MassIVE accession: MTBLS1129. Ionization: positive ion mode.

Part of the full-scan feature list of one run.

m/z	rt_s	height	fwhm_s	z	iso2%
459.599	117	5.1e3	1	-	-
589.046	117	3.8e3	1	-	-
448.085	117	3.5e3	2	2	-
441.222	117	3.0e3	2	-	-
478.575	117	3.0e3	2	-	-
587.616	117	2.8e3	1	3	-
551.102	117	2.6e3	2	-	-
364.708	117	5.6e3	2	-	-
386.688	117	3.1e3	2	2	-
240.102	118	1.3e4	2	1	-
138.091	118	4.0e3	2	-	-
262.083	118	3.9e3	2	-	-
447.547	118	3.9e3	3	-	-
451.602	118	3.0e3	2	-	-
250.093	118	1.8e4	2	-	-
346.964	118	7.0e3	2	-	-
295.163	118	5.9e3	2	2	-
347.215	118	5.5e3	2	-	-
342.164	118	4.0e3	2	-	-
335.515	118	2.8e3	2	-	-
306.543	118	1.7e4	2	2	-
315.548	118	6.5e3	2	-	-
552.733	118	3.9e3	2	2	-
459.554	118	3.9e3	2	-	-
612.075	118	3.6e3	3	-	-
299.079	118	3.6e3	2	-	-
409.894	118	3.0e3	2	-	-
590.122	119	1.1e4	2	-	-
263.593	119	1.1e4	2	-	-
305.085	119	7.5e3	2	-	-
430.205	119	6.6e3	2	2	-
314.539	119	5.0e3	2	-	-
479.066	119	3.0e3	3	-	-
462.280	119	2.6e3	3	3	-
408.221	119	1.9e4	2	2	-
509.220	119	1.1e4	2	2	-
328.699	119	7.6e3	2	-	-
534.215	119	6.5e3	2	2	-
523.223	119	6.1e3	2	-	-
427.197	119	4.7e3	2	-	-
350.702	119	3.9e3	2	2	-
471.071	119	3.6e3	2	2	-
419.212	119	3.4e3	2	-	-
236.995	119	3.1e3	2	-	-
329.196	119	3.0e3	2	-	-
282.119	119	3.0e3	2	-	-
465.702	119	2.8e3	2	-	-
265.080	119	8.2e3	3	-	-
487.237	119	7.9e3	2	2	-
285.134	119	5.8e3	2	-	-
452.092	119	4.7e3	2	2	-
520.209	119	4.0e3	2	2	-
506.213	119	2.5e3	3	-	-
364.524	120	4.0e3	2	-	-
407.208	120	2.7e3	2	-	-
159.968	120	5.0e3	31	-	-
364.875	120	1.8e4	2	-	-
126.990	120	4.5e3	31	-	-
546.803	120	4.1e3	2	2	-
601.766	120	3.4e3	2	2	-
612.754	120	3.0e3	2	2	-
381.701	121	1.0e4	2	1	-
365.541	121	4.2e3	2	-	-
558.106	121	2.5e3	3	3	-
318.878	121	9.5e3	1	-	-
231.909	121	7.2e3	15	-	-
77.038	121	7.1e3	1	-	-
188.917	121	6.9e3	2	-	-
88.025	121	4.6e3	1	-	-
100.112	121	4.6e3	2	-	-
216.950	121	2.8e3	7	-	-
122.097	121	2.6e3	1	-	-
370.731	122	4.1e3	1	-	-
430.228	122	3.4e3	2	-	-
334.651	122	2.8e3	2	-	-
274.965	122	2.8e3	9	-	-
427.223	122	1.2e4	2	2	-
315.678	122	1.2e4	2	2	-
185.022	122	7.2e3	16	-	-
326.144	122	3.3e3	2	-	-
472.239	123	1.6e4	2	1	-
247.128	123	3.5e3	2	-	-
324.679	123	2.5e3	3	-	-
438.738	123	5.0e3	2	2	-
255.598	123	4.2e3	2	-	-
129.979	124	3.6e3	33	-	-
446.908	124	3.1e3	3	3	-
311.123	124	2.7e3	2	-	-
358.694	124	3.5e3	2	2	-
101.950	124	3.1e3	15	-	-
145.001	124	2.7e3	10	-	-
360.202	125	4.4e3	3	3	-
126.994	125	4.1e3	5	-	-
272.936	125	5.8e3	4	-	-
258.064	127	1.4e4	2	-	-
195.122	127	1.3e4	2	-	-
219.108	127	5.9e3	2	-	-
129.537	127	4.2e3	2	-	-
299.091	127	4.1e3	2	-	-
233.077	127	8.5e3	2	-	-
